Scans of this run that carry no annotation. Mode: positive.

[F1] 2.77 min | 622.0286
```
214.1394 (5.1);
228.9135 (4.2);
248.1459 (10.0);
264.1808 (4.1);
292.1760 (7.8);
336.2003 (4.0);
380.2256 (5.2);
424.2470 (17.7);
425.2505 (4.3);
455.9948 (5.5);
477.9839 (4.7);
505.5433 (4.6);
540.0081 (9.4);
546.3481 (4.2);
558.0182 (7.9);
574.3452 (26.9);
575.3438 (11.3);
579.6013 (4.9);
599.8063 (3.9);
619.0629 (3.9);
619.8004 (4.4);
622.0266 (100.0)
```

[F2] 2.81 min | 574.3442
```
102.0531 (8.1);
120.0780 (5.9);
168.0749 (7.5);
177.1140 (6.3);
204.1197 (10.3);
248.1495 (27.6);
292.1747 (32.4);
320.1778 (9.9);
336.1997 (26.7);
357.1692 (7.1);
380.2315 (15.0);
424.2247 (6.9);
483.6990 (7.1);
518.0410 (7.8);
530.3243 (7.6);
530.9305 (7.0);
546.3557 (6.0);
558.3277 (8.6);
572.1216 (7.9);
572.3209 (6.2);
572.8004 (9.0);
574.3417 (100.0)
```

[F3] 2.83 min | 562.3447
```
131.0773 (9.9);
137.0821 (9.2);
172.1133 (17.6);
177.1132 (11.9);
209.1292 (11.3);
239.0900 (10.5);
243.1324 (9.9);
251.1268 (8.3);
302.1789 (9.6);
316.1636 (9.0);
326.8899 (9.2);
350.2191 (11.0);
385.2377 (9.1);
421.9284 (13.5);
431.0944 (12.7);
447.1816 (8.6);
481.7415 (13.1);
522.2949 (10.4);
544.3323 (17.8);
559.2328 (12.0);
559.2748 (10.2);
562.3435 (100.0)
```

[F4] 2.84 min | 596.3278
```
104.0517 (100.0);
129.1002 (57.5);
168.1118 (80.8);
198.1263 (61.0);
216.1173 (60.3);
218.1324 (58.2);
222.0869 (65.1);
240.1396 (85.6);
240.1929 (54.8);
241.1121 (63.1);
242.1511 (69.2);
260.1751 (58.9);
309.1526 (91.8);
320.0874 (62.3);
323.1456 (65.7);
328.1476 (58.9);
354.1853 (68.5);
393.0547 (62.3);
393.1604 (81.6);
413.1899 (76.7);
454.2361 (57.5);
498.5617 (61.0)
```

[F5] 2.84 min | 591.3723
```
101.0722 (46.6);
130.0857 (43.7);
165.0542 (43.2);
218.1406 (36.5);
248.1523 (37.7);
294.1387 (39.4);
309.1345 (41.9);
350.2151 (100.0);
351.2180 (83.5);
380.2274 (54.2);
396.2441 (44.1);
410.0514 (37.3);
419.1168 (39.4);
482.3149 (50.8);
545.3576 (40.3);
574.3378 (48.7);
588.2526 (67.4);
588.3303 (40.3);
588.3657 (95.4);
589.3195 (47.9);
589.3635 (72.5);
589.5919 (51.7)
```

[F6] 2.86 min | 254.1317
```
150.0447 (6.3);
152.0493 (6.7);
158.0925 (6.1);
167.1035 (10.7);
170.0862 (11.4);
187.1189 (11.2);
191.1404 (7.5);
193.0499 (16.3);
193.0862 (100.0);
194.0773 (7.5);
209.1202 (5.9);
234.1171 (9.2)
```

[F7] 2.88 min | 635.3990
```
160.0931 (5.9);
204.1267 (10.9);
220.1599 (9.3);
248.1477 (32.9);
262.1632 (5.5);
292.1765 (36.5);
336.1994 (24.1);
350.2211 (13.2);
376.6895 (5.3);
380.2254 (43.0);
394.2480 (10.3);
424.2530 (32.5);
425.2598 (6.7);
468.2845 (18.8);
512.3036 (10.2);
569.3059 (8.0);
588.3722 (8.5);
590.3652 (11.1);
591.4006 (5.9);
618.3722 (100.0);
619.3780 (29.9);
620.3781 (8.3)
```

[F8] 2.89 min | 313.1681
```
114.0879 (34.4);
117.0889 (25.6);
137.0957 (23.4);
155.0365 (13.5);
158.0833 (29.7);
188.0334 (22.7);
188.1004 (27.5);
203.1039 (29.3);
218.0681 (10.6);
234.1396 (27.1);
247.1295 (31.5);
247.9474 (32.2);
250.1948 (33.0);
253.1500 (32.6);
255.1544 (21.2);
256.1163 (30.0);
258.1615 (15.4);
265.1482 (17.9);
276.0930 (35.9);
276.1989 (19.4);
295.1558 (20.1);
313.1725 (100.0)
```

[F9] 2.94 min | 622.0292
```
94.0609 (5.9);
103.0356 (5.8);
206.9682 (5.2);
225.1411 (6.2);
289.9434 (8.3);
353.1915 (7.3);
371.2414 (5.0);
381.2296 (6.1);
474.2841 (5.0);
477.9832 (5.3);
514.2417 (6.1);
536.7796 (5.5);
540.0123 (15.4);
561.9576 (5.1);
566.2230 (5.2);
603.3066 (5.4);
607.4098 (5.3);
609.6168 (5.5);
619.3024 (6.2);
619.9573 (5.2);
620.3484 (16.6);
622.0256 (100.0)
```

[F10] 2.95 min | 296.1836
```
85.0981 (18.9);
89.0577 (97.6);
90.0591 (33.9);
117.0883 (11.2);
125.0632 (13.5);
131.0670 (26.8);
133.0851 (100.0);
133.1068 (18.2);
143.1066 (21.4);
149.1277 (19.5);
177.1149 (17.6);
188.1240 (16.9);
203.0613 (19.8);
203.9960 (16.7);
204.0579 (10.1);
245.0828 (11.8);
252.9575 (17.4);
254.0083 (12.5);
255.0254 (9.7);
257.2485 (13.9);
260.0632 (10.7);
283.1810 (15.4)
```

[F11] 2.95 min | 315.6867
```
89.0566 (100.0);
133.0871 (54.9);
150.0667 (20.1);
166.0879 (30.7);
177.1357 (33.8);
188.0953 (27.3);
188.1133 (34.1);
189.0411 (51.2);
201.1282 (22.2);
221.1390 (21.2);
225.1455 (22.9);
227.0302 (27.0);
233.0693 (32.4);
257.2445 (19.8);
262.1631 (23.6);
270.9831 (24.6);
271.1285 (21.5);
293.1394 (64.2);
296.1775 (23.9);
297.1791 (31.7);
307.1691 (28.0);
307.6784 (23.2)
```

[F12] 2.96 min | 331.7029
```
89.0582 (41.7);
111.0797 (65.5);
135.1148 (52.4);
137.0625 (42.8);
157.1022 (56.0);
199.1248 (76.2);
222.9202 (68.5);
231.0713 (58.3);
239.1705 (51.2);
248.1474 (100.0);
252.1553 (53.6);
259.1576 (39.3);
273.0059 (38.7);
274.1244 (62.5);
291.0982 (44.0);
292.1685 (72.0);
292.1924 (41.7);
296.1798 (78.0);
305.0872 (56.0);
321.0851 (39.9);
324.6732 (44.7);
329.1957 (48.8)
```

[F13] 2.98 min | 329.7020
```
89.0587 (41.9);
103.0358 (22.8);
114.0897 (20.5);
119.0879 (30.7);
137.1349 (25.7);
144.0796 (100.0);
161.0574 (33.7);
171.0909 (36.3);
172.0969 (17.8);
198.1328 (24.8);
224.1278 (22.1);
227.1456 (45.2);
227.1852 (37.6);
248.1477 (27.4);
260.0950 (34.6);
260.1492 (27.4);
265.1508 (26.1);
266.1375 (27.4);
297.1357 (18.2);
301.1484 (25.1);
313.1651 (26.1);
328.1525 (19.8)
```

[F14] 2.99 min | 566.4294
```
159.0369 (3.8);
159.0883 (3.5);
171.1122 (4.4);
208.1753 (4.0);
209.1685 (9.3);
210.1653 (4.0);
228.1552 (4.4);
247.1343 (3.7);
323.2516 (5.2);
329.1257 (3.8);
346.1392 (4.8);
390.1859 (3.6);
435.3275 (7.5);
452.3635 (3.9);
453.0707 (4.1);
484.5854 (4.0);
522.1409 (3.6);
548.4199 (21.9);
549.4125 (8.4);
563.9454 (4.3);
564.7155 (4.6);
566.4271 (100.0)
```

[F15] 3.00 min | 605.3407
```
103.0368 (100.0);
145.0509 (30.7);
159.0982 (33.3);
160.1005 (45.5);
163.0819 (37.1);
228.1298 (28.0);
235.1155 (34.1);
241.0719 (35.6);
243.1874 (27.7);
286.1015 (29.2);
359.1700 (37.1);
386.0346 (42.4);
396.2549 (28.4);
415.2513 (32.2);
513.5767 (28.0);
542.2338 (34.1);
553.7961 (42.0);
566.9102 (34.8);
568.3298 (33.7);
598.2464 (52.6);
602.7828 (30.7);
605.3416 (78.4)
```

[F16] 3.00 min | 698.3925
```
127.1244 (6.6);
242.0811 (8.9);
261.1347 (7.7);
301.1360 (5.6);
311.1006 (6.6);
314.1692 (7.8);
353.1910 (7.2);
396.1521 (6.2);
425.1866 (6.0);
436.2409 (11.1);
469.1838 (8.6);
487.1560 (6.7);
495.8551 (5.8);
520.9131 (5.6);
547.7142 (8.9);
552.2929 (7.5);
602.0751 (5.7);
603.7872 (8.4);
605.3818 (8.5);
695.7675 (7.4);
696.8703 (8.7);
698.3915 (100.0)
```

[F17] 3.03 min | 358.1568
```
96.0802 (2.8);
156.0556 (2.8);
169.0496 (9.4);
170.0591 (3.7);
185.0830 (47.9);
186.0833 (3.0);
187.0787 (7.1);
212.0939 (31.7);
214.0940 (5.0);
245.0590 (77.9);
246.0634 (7.3);
247.0602 (28.8);
255.1371 (7.6);
257.1145 (2.4);
315.1089 (2.9);
356.1923 (2.4);
358.1545 (100.0)
```

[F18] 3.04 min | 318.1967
```
89.0587 (50.7);
90.0616 (18.2);
115.0793 (11.5);
131.0690 (10.3);
133.0872 (100.0);
134.0919 (16.2);
155.0873 (33.3);
158.0346 (15.9);
177.1112 (32.1);
186.0222 (9.9);
221.1513 (15.7);
221.8789 (8.6);
244.0934 (10.7);
261.0534 (10.1);
265.1567 (10.9);
274.1400 (17.8);
282.2104 (8.6);
284.0549 (9.8);
294.1151 (12.8);
301.0963 (11.9);
303.1971 (6.3);
318.1986 (19.9)
```

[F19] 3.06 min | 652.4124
```
103.0418 (22.0);
133.0879 (15.4);
134.0927 (15.2);
183.1191 (15.2);
217.1315 (13.1);
227.1556 (12.6);
237.1427 (18.3);
279.1421 (13.9);
316.1196 (16.0);
318.0129 (14.9);
352.9995 (14.1);
367.1943 (17.2);
385.1673 (14.4);
393.3088 (15.4);
439.2227 (14.1);
534.2769 (12.9);
537.5623 (13.9);
539.0099 (13.8);
597.3557 (13.6);
635.3861 (24.0);
650.2967 (23.8);
652.4195 (100.0)
```

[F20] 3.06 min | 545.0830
```
110.0665 (12.1);
180.0183 (90.2);
182.0089 (11.7);
182.0762 (15.3);
218.1374 (11.9);
273.0256 (11.9);
283.0425 (72.4);
284.0386 (14.4);
284.9734 (14.1);
285.0327 (100.0);
285.0869 (12.0);
287.0412 (16.2);
324.0594 (23.7);
387.0372 (12.3);
500.2757 (16.5);
507.1881 (11.6);
511.2888 (11.6);
521.5238 (14.2);
526.9962 (12.7);
528.3429 (15.6);
531.2998 (11.9);
543.3240 (12.0)
```

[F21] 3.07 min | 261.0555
```
104.0266 (13.1);
156.0210 (4.0);
158.0361 (100.0);
159.0382 (7.3);
160.0325 (12.9);
261.0549 (88.9)
```

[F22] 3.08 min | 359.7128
```
89.0588 (74.1);
113.9863 (11.6);
117.0901 (19.7);
129.0155 (11.0);
133.0844 (100.0);
134.0865 (25.8);
135.0852 (11.0);
172.0023 (11.0);
177.1122 (48.8);
185.0840 (17.8);
188.0993 (30.7);
194.1040 (13.0);
210.1118 (16.2);
245.0556 (12.8);
247.0550 (17.2);
254.1430 (25.0);
265.1653 (18.6);
277.0940 (12.4);
298.1685 (16.2);
340.7326 (17.8);
341.2103 (13.7);
351.2000 (57.6)
```

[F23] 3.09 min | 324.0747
```
115.0747 (29.1);
121.0284 (100.0);
133.0806 (23.2);
172.0251 (34.0);
176.1306 (27.0);
180.0201 (19.4);
180.9064 (21.0);
185.0804 (25.3);
191.0032 (18.6);
193.1253 (23.2);
195.1098 (21.8);
213.1150 (18.6);
215.1070 (17.2);
224.0325 (18.3);
257.0536 (73.0);
257.9305 (23.2);
261.1617 (18.1);
279.2318 (21.3);
283.0369 (19.4);
287.0544 (23.4);
289.0818 (25.6);
309.1815 (27.2)
```

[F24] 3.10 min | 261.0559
```
94.0641 (9.6);
104.0236 (3.5);
114.9923 (6.6);
123.0912 (9.7);
124.1206 (7.8);
128.0349 (9.5);
142.0448 (7.7);
149.0652 (4.8);
158.0353 (90.0);
158.0910 (7.0);
160.0327 (24.4);
168.9736 (3.5);
170.0374 (5.5);
179.0002 (6.9);
196.9208 (5.2);
209.1218 (4.0);
216.0885 (6.0);
233.0625 (7.7);
239.0414 (9.1);
241.0871 (5.5);
242.1019 (4.4);
261.0533 (100.0)
```

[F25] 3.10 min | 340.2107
```
80.0516 (13.1);
89.0587 (43.6);
90.0599 (10.9);
133.0841 (100.0);
133.1058 (14.2);
138.0810 (11.5);
146.0893 (9.5);
149.1010 (9.7);
177.1129 (21.9);
193.0558 (11.3);
199.0936 (10.1);
199.1255 (15.0);
203.1857 (12.6);
209.0625 (10.9);
218.1426 (8.6);
221.1374 (17.2);
229.0472 (11.8);
265.1709 (12.0);
280.9617 (7.8);
281.1777 (11.5);
318.2035 (16.8);
338.1941 (28.7)
```

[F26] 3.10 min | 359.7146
```
118.0435 (18.5);
120.0832 (14.2);
133.0850 (100.0);
156.0582 (20.2);
166.0933 (30.2);
171.0634 (15.5);
175.0969 (39.2);
177.1153 (46.0);
199.1207 (26.7);
247.0553 (15.3);
261.1537 (20.2);
269.0565 (14.7);
286.1012 (14.7);
290.1288 (21.8);
294.1078 (17.4);
296.1386 (17.4);
308.9478 (20.2);
315.1056 (19.3);
316.0627 (25.9);
340.7001 (50.4);
351.2039 (39.5);
352.1883 (17.2)
```

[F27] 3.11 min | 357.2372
```
89.0593 (54.6);
107.0724 (40.5);
117.0604 (36.0);
131.0687 (38.5);
133.0838 (100.0);
133.1041 (33.6);
143.1026 (35.2);
161.1136 (35.2);
177.1248 (38.1);
191.0415 (39.7);
195.1234 (33.2);
199.0999 (39.3);
214.9944 (38.1);
235.1199 (36.8);
245.0623 (76.5);
247.9795 (35.2);
248.0382 (35.6);
251.0800 (36.0);
277.0959 (35.2);
324.1891 (41.7);
340.7045 (36.8);
351.1993 (33.6)
```

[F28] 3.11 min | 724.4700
```
89.0605 (25.5);
90.0519 (15.7);
333.1923 (16.2);
336.2055 (15.5);
339.1489 (23.2);
415.0522 (18.5);
416.2075 (14.9);
481.0948 (17.7);
500.9644 (18.9);
518.0745 (20.6);
529.2231 (16.2);
577.6514 (17.4);
620.3841 (18.1);
659.8320 (14.9);
679.3926 (18.3);
705.3206 (18.7);
715.6184 (17.9);
718.3539 (23.2);
719.5554 (28.3);
720.6450 (20.8);
721.1333 (23.8);
724.4603 (100.0)
```

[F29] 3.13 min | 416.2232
```
93.0697 (4.3);
119.0348 (5.7);
181.1207 (5.5);
201.0751 (4.4);
207.1439 (5.1);
209.0500 (4.6);
226.1036 (8.3);
228.1203 (100.0);
233.0618 (7.0);
245.0668 (6.5);
248.1530 (7.5);
262.1611 (4.8);
263.0816 (9.9);
290.1732 (7.4);
301.6736 (5.3);
336.2067 (10.4);
370.1785 (4.8);
392.1946 (6.7);
397.7367 (13.3);
398.2390 (4.9);
406.2493 (4.9);
414.0694 (4.7)
```

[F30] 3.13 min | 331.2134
```
99.0440 (19.4);
104.0236 (39.4);
149.0592 (13.1);
149.1346 (13.6);
177.1313 (9.7);
187.0237 (13.9);
187.1140 (11.4);
228.1912 (14.7);
228.2319 (15.7);
245.0685 (11.4);
255.1246 (15.6);
271.1659 (7.9);
279.1064 (9.6);
283.0398 (9.9);
288.1659 (32.3);
289.1801 (9.7);
290.1660 (11.7);
295.1585 (10.4);
302.0367 (12.7);
313.2274 (7.9);
325.2005 (8.3);
331.2174 (100.0)
```

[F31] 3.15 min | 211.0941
```
79.0534 (14.0);
94.0641 (20.8);
139.0947 (22.2);
149.0639 (14.2);
150.9346 (15.0);
153.0633 (22.0);
165.0908 (9.6);
171.0533 (13.4);
175.1194 (8.8);
211.0970 (100.0)
```

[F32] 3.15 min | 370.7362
```
89.0586 (100.0);
103.0365 (14.7);
133.0854 (85.4);
135.0984 (13.8);
155.1085 (25.9);
176.1076 (14.5);
177.1141 (56.3);
199.1203 (14.5);
200.1286 (14.7);
208.9901 (11.2);
221.1391 (11.6);
236.0890 (14.2);
264.1958 (13.6);
266.1684 (13.9);
272.1291 (11.7);
286.0494 (13.5);
287.1516 (11.5);
306.1084 (14.4);
313.1474 (14.3);
353.2189 (24.8);
362.2220 (42.1);
369.1809 (20.7)
```

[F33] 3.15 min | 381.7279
```
87.0370 (27.6);
89.0593 (89.4);
95.1165 (18.7);
101.0622 (19.3);
133.0847 (100.0);
166.0932 (22.5);
173.0795 (31.0);
177.1099 (41.0);
178.1231 (19.7);
188.1064 (58.2);
210.1170 (53.3);
217.1027 (35.5);
219.1153 (23.1);
227.1017 (20.9);
232.1291 (33.5);
243.1506 (24.3);
261.0582 (19.9);
287.1789 (20.1);
320.1940 (19.9);
373.2104 (89.3);
373.7166 (26.2);
380.2011 (28.0)
```

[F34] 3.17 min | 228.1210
```
128.9526 (15.1);
136.0425 (13.6);
149.0916 (12.4);
181.1190 (11.5);
181.9489 (32.1);
209.0438 (14.3);
209.1192 (15.5);
228.1193 (100.0)
```

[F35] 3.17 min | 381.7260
```
87.0438 (53.9);
89.0618 (41.1);
90.0609 (39.4);
103.0416 (80.6);
103.0730 (58.3);
107.0311 (40.0);
117.0968 (62.7);
133.0831 (100.0);
177.1172 (52.2);
195.1723 (43.3);
217.1060 (68.3);
222.1411 (49.4);
231.1578 (47.2);
239.1441 (62.7);
260.0580 (43.9);
305.2106 (41.6);
362.2127 (70.0);
373.2169 (60.6);
379.7202 (48.9);
380.0583 (77.2);
380.1291 (48.3);
380.1910 (42.2)
```

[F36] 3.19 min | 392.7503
```
89.0582 (46.1);
133.0846 (100.0);
134.0944 (5.4);
155.1002 (9.1);
166.0869 (14.7);
168.1060 (11.4);
175.0961 (6.2);
177.1106 (81.7);
199.1260 (20.8);
210.1168 (11.5);
219.1192 (8.2);
221.1381 (14.6);
228.1244 (5.5);
243.1635 (7.6);
261.0354 (7.5);
295.1217 (5.6);
309.1968 (12.5);
353.2075 (5.9);
384.2309 (24.7);
384.7436 (12.9);
391.0803 (28.8);
391.1812 (6.6)
```

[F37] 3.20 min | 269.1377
```
131.0030 (58.0);
185.0840 (84.1);
211.0849 (13.6);
223.0303 (80.7);
247.0623 (79.6);
267.1695 (100.0)
```

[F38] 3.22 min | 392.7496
```
89.0592 (55.1);
121.0664 (19.7);
124.0814 (23.1);
131.0671 (14.8);
133.0857 (100.0);
155.1024 (18.2);
177.1087 (58.4);
188.0521 (16.5);
221.1362 (34.2);
235.0522 (13.5);
243.1554 (16.9);
248.1562 (14.1);
261.0334 (15.4);
265.1633 (18.4);
290.1085 (15.4);
351.0283 (16.9);
354.1764 (19.5);
356.1813 (15.8);
362.2385 (28.2);
377.1487 (17.9);
384.2400 (16.0);
391.0864 (90.2)
```

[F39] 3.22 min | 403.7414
```
89.0629 (58.9);
112.0732 (39.9);
122.0623 (41.9);
133.0856 (64.1);
140.0647 (60.5);
165.0573 (34.3);
193.0497 (51.2);
196.0864 (37.1);
210.1122 (50.4);
219.1255 (43.9);
223.1129 (29.4);
232.1290 (65.7);
238.0767 (31.9);
245.1115 (51.6);
256.1495 (46.8);
321.1250 (31.9);
352.6977 (29.4);
387.1774 (35.9);
387.2304 (35.9);
395.2256 (91.1);
395.7305 (100.0);
402.2386 (69.8)
```

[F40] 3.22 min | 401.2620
```
89.0600 (24.3);
89.0787 (15.3);
102.0673 (20.5);
133.0846 (44.3);
155.0966 (18.7);
176.1366 (12.7);
177.1114 (62.5);
189.0606 (13.8);
191.1236 (19.0);
219.1640 (13.5);
221.1384 (20.8);
228.1143 (14.0);
229.0750 (15.0);
238.1006 (12.4);
265.1675 (13.1);
267.1898 (13.7);
353.2191 (14.0);
366.9984 (16.8);
383.2635 (100.0);
384.2654 (20.8);
384.7254 (17.2);
395.2255 (26.1)
```

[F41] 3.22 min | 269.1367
```
121.0266 (15.9);
223.1442 (10.3);
233.1599 (14.8);
269.1339 (100.0)
```

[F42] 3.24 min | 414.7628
```
89.0591 (41.5);
131.0677 (15.2);
133.0841 (99.4);
134.0917 (13.3);
177.1120 (100.0);
178.1162 (19.3);
184.0889 (12.4);
199.1251 (11.4);
214.0720 (8.2);
221.1364 (8.5);
228.1210 (10.4);
239.1463 (21.5);
243.1457 (8.8);
259.9983 (7.9);
287.1594 (9.0);
309.1879 (9.4);
340.1598 (9.9);
394.0794 (8.4);
395.2181 (13.0);
397.2459 (14.3);
406.7513 (11.6);
413.2057 (25.7)
```

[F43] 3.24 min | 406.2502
```
87.0477 (5.5);
89.0591 (74.2);
90.0638 (8.7);
105.0548 (7.1);
124.0752 (6.6);
133.0871 (100.0);
155.0960 (6.1);
175.0994 (7.1);
177.1105 (71.5);
178.1213 (6.5);
193.0493 (47.1);
199.1256 (26.6);
221.1373 (31.3);
235.1456 (5.7);
237.0768 (19.0);
243.1491 (10.1);
265.1721 (14.5);
327.2124 (8.2);
351.1312 (6.4);
387.1745 (7.9);
388.1638 (9.3);
406.2492 (40.3)
```

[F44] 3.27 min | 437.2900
```
103.0337 (18.3);
171.0795 (24.3);
173.1151 (26.1);
197.1263 (24.3);
205.1027 (39.6);
219.1172 (19.5);
228.1197 (22.3);
235.0957 (15.8);
246.0986 (18.8);
247.1252 (19.5);
249.1641 (27.1);
276.1571 (17.8);
304.0923 (18.0);
333.0847 (18.8);
341.1477 (18.5);
361.1259 (16.3);
374.1150 (20.6);
392.6865 (19.8);
429.2501 (25.1);
435.2169 (100.0);
435.2598 (35.1);
435.7209 (40.8)
```

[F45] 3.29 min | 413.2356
```
87.0414 (100.0);
89.0587 (77.1);
103.0419 (48.6);
117.0523 (27.4);
118.0393 (62.5);
124.0786 (28.5);
155.0971 (37.5);
174.9973 (28.8);
175.0913 (28.1);
178.0553 (43.1);
195.0749 (25.0);
253.2103 (25.0);
261.1359 (25.7);
290.9231 (31.2);
309.1845 (28.8);
351.0504 (24.3);
354.1572 (26.0);
360.3900 (43.1);
394.0798 (32.6);
394.1051 (26.4);
397.0821 (25.0);
411.2292 (31.2)
```

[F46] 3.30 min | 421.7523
```
90.0517 (61.1);
103.0377 (77.7);
116.0694 (61.1);
133.0861 (100.0);
165.0911 (54.2);
186.0700 (59.9);
204.1423 (63.7);
228.1218 (48.4);
243.1168 (56.1);
246.0664 (52.9);
253.1281 (61.1);
263.8465 (51.0);
290.0601 (49.0);
306.1064 (52.9);
309.2216 (75.1);
360.0074 (51.6);
360.1848 (59.2);
365.1252 (68.8);
373.6856 (51.0);
395.2113 (52.9);
406.2570 (48.4);
420.2215 (49.7)
```

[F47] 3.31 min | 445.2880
```
89.0599 (39.8);
133.0850 (54.9);
146.0933 (27.4);
147.1007 (45.5);
177.1117 (89.4);
193.0460 (26.0);
210.1241 (29.4);
221.1399 (43.7);
232.1336 (21.7);
233.0797 (78.1);
243.1476 (40.8);
249.1734 (37.8);
265.1621 (28.8);
296.1964 (27.8);
380.0992 (30.0);
427.2921 (93.0);
428.2672 (80.9);
428.7701 (54.9);
429.2985 (52.1);
436.7717 (30.8);
437.2897 (31.8);
439.2559 (100.0)
```

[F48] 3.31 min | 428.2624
```
87.0633 (9.7);
89.0599 (23.1);
101.0595 (8.6);
117.0965 (7.9);
133.0873 (100.0);
147.1048 (17.7);
155.1841 (8.4);
177.1114 (66.2);
178.1134 (9.9);
193.0431 (9.5);
221.1387 (36.5);
239.1511 (9.5);
249.0762 (7.7);
265.1715 (9.7);
293.2012 (10.0);
311.1760 (7.6);
349.1828 (7.0);
353.2121 (8.5);
362.2234 (9.0);
395.2348 (8.5);
422.2447 (12.5);
428.2572 (7.8)
```

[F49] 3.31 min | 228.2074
```
85.0596 (17.4);
149.0601 (31.2);
150.0571 (11.9);
156.0818 (22.4);
183.1512 (100.0);
184.1483 (11.9);
188.9189 (8.6);
192.1059 (13.1);
211.0995 (44.5);
228.2039 (21.9)
```

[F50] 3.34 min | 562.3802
```
101.0682 (15.7);
133.0853 (20.8);
148.0795 (19.3);
177.0997 (16.2);
187.0988 (17.0);
235.1348 (23.6);
245.1413 (17.4);
249.1631 (15.5);
265.1199 (14.5);
287.1425 (21.0);
298.1942 (14.8);
304.2156 (31.5);
306.1121 (14.8);
326.1645 (14.3);
357.1632 (14.6);
448.0612 (15.7);
502.1216 (15.8);
542.3547 (14.5);
545.3538 (44.2);
557.3006 (15.3);
560.3544 (14.6);
562.3868 (100.0)
```

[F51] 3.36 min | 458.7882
```
89.0591 (56.9);
124.0781 (10.6);
131.0712 (13.1);
133.0856 (100.0);
177.1099 (73.7);
210.1050 (9.9);
221.1418 (15.0);
222.1447 (22.8);
233.1879 (9.6);
238.0168 (13.3);
239.1463 (9.8);
259.0437 (11.0);
265.1595 (11.6);
310.0888 (13.5);
323.1080 (11.4);
386.1944 (10.3);
409.1834 (11.0);
428.2587 (16.8);
450.2644 (18.5);
450.7727 (10.6);
457.2277 (23.5);
457.2712 (10.7)
```

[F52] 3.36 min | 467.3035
```
89.0589 (71.0);
103.0387 (38.9);
114.0355 (15.0);
133.0863 (100.0);
134.0912 (39.8);
177.1115 (58.2);
210.1114 (17.3);
221.1368 (27.4);
232.1292 (15.0);
243.1535 (18.9);
265.1650 (16.4);
266.1067 (15.0);
269.1376 (14.6);
283.1696 (16.1);
295.6894 (14.4);
349.1909 (15.0);
406.2570 (18.8);
450.2878 (38.6);
458.7886 (56.4);
459.3004 (15.5);
461.2653 (35.0);
461.7633 (23.3)
```

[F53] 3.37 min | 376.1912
```
104.0249 (60.5);
106.0173 (13.3);
140.1045 (15.3);
147.0992 (10.7);
148.1076 (16.6);
151.0698 (16.1);
157.0882 (13.5);
228.1108 (13.8);
237.1536 (13.5);
241.0704 (13.1);
274.1712 (12.2);
296.1420 (17.7);
329.1599 (10.5);
339.1111 (12.7);
339.2126 (15.3);
342.2503 (12.7);
349.1761 (17.3);
356.1965 (15.7);
357.1480 (12.2);
358.1631 (12.4);
374.0646 (14.8);
376.1921 (100.0)
```

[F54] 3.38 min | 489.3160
```
89.0580 (16.5);
102.0674 (26.7);
117.0905 (11.7);
133.0861 (100.0);
147.1018 (12.5);
177.1124 (65.0);
199.1187 (14.3);
219.1242 (15.5);
221.1354 (34.9);
228.1230 (11.1);
243.1513 (23.1);
265.1724 (19.3);
349.1872 (12.4);
361.7352 (11.0);
463.2521 (11.0);
471.3147 (41.3);
472.2824 (29.0);
472.7875 (27.9);
480.7990 (89.6);
481.3071 (39.4);
483.2810 (43.3);
487.2220 (18.9)
```

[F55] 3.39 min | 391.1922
```
89.0548 (3.4);
157.0221 (3.2);
162.0692 (2.4);
165.1008 (2.7);
168.9711 (2.6);
189.0592 (2.5);
198.0748 (3.8);
209.0831 (2.5);
223.0228 (2.9);
226.1013 (2.5);
232.0900 (2.3);
247.0523 (3.1);
250.0830 (2.4);
259.0780 (5.0);
261.0666 (2.3);
281.1527 (2.5);
298.1400 (3.2);
354.0223 (2.2);
356.2021 (2.8);
366.0849 (2.3);
389.1693 (2.5);
391.1923 (100.0)
```

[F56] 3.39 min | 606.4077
```
89.0582 (21.8);
127.0750 (21.6);
131.0697 (27.0);
137.0628 (28.0);
145.0483 (26.7);
147.0987 (37.5);
260.1957 (25.1);
321.2047 (30.7);
337.0729 (27.5);
452.9760 (21.3);
458.1753 (26.4);
557.8497 (22.9);
586.0447 (22.6);
589.3288 (27.2);
589.3748 (73.6);
590.3855 (56.6);
595.8155 (20.5);
600.1146 (29.6);
602.9227 (29.4);
604.4003 (33.7);
604.4897 (24.5);
606.4042 (100.0)
```

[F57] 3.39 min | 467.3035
```
103.0314 (16.3);
103.0745 (15.3);
132.0988 (12.4);
140.0495 (12.6);
163.1078 (14.3);
177.1098 (20.2);
261.0572 (100.0);
262.0642 (49.7);
263.0483 (16.8);
264.0488 (15.6);
276.1615 (16.2);
291.1393 (12.8);
296.6879 (16.5);
324.1806 (14.8);
333.0968 (13.1);
376.1176 (13.8);
381.1682 (13.3);
391.1201 (19.6);
429.1355 (12.9);
435.2081 (12.8);
451.2801 (15.3);
461.2787 (18.5)
```

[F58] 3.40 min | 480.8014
```
89.0587 (68.2);
103.0758 (10.5);
133.0838 (100.0);
175.0994 (11.4);
177.1093 (62.0);
178.1127 (13.2);
221.1406 (17.9);
235.1204 (12.1);
237.1319 (16.5);
239.1539 (11.7);
243.1544 (14.1);
245.1438 (11.8);
254.1436 (15.6);
265.1695 (31.8);
283.1801 (17.6);
287.1739 (12.2);
296.1731 (10.5);
472.2848 (12.9);
472.7700 (16.2);
479.2379 (20.1);
479.2730 (14.4);
480.7947 (32.1)
```

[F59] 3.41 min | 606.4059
```
122.1032 (82.2);
175.1197 (39.1);
193.0253 (49.1);
207.0986 (41.4);
231.0982 (53.9);
235.1032 (43.8);
263.1358 (49.1);
279.1519 (39.1);
281.0938 (41.4);
387.2017 (40.2);
392.2688 (42.6);
399.1668 (39.6);
459.1367 (47.3);
477.2578 (46.8);
509.8766 (40.2);
532.2427 (56.2);
555.3283 (49.7);
585.6357 (51.5);
587.3770 (45.0);
589.3799 (100.0);
604.3452 (40.8);
606.4097 (100.0)
```

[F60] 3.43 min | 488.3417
```
89.0579 (44.6);
103.0398 (27.2);
103.0751 (34.3);
124.0791 (38.5);
133.0852 (47.1);
143.1031 (25.3);
191.1266 (86.5);
205.1564 (26.9);
228.1380 (26.9);
259.9700 (29.5);
283.0464 (26.6);
337.2188 (26.6);
375.2002 (26.0);
400.7415 (27.9);
454.9751 (28.5);
466.2132 (30.1);
471.3228 (66.0);
471.8963 (25.0);
472.3227 (35.6);
481.0005 (34.9);
486.3139 (36.9);
488.3458 (100.0)
```

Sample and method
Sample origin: Homo sapiens
Mass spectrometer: maXis
Preparation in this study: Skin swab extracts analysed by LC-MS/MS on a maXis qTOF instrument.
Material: skin swab extract
Project: skin swabs
Tags: skin swabs, lesions
MassIVE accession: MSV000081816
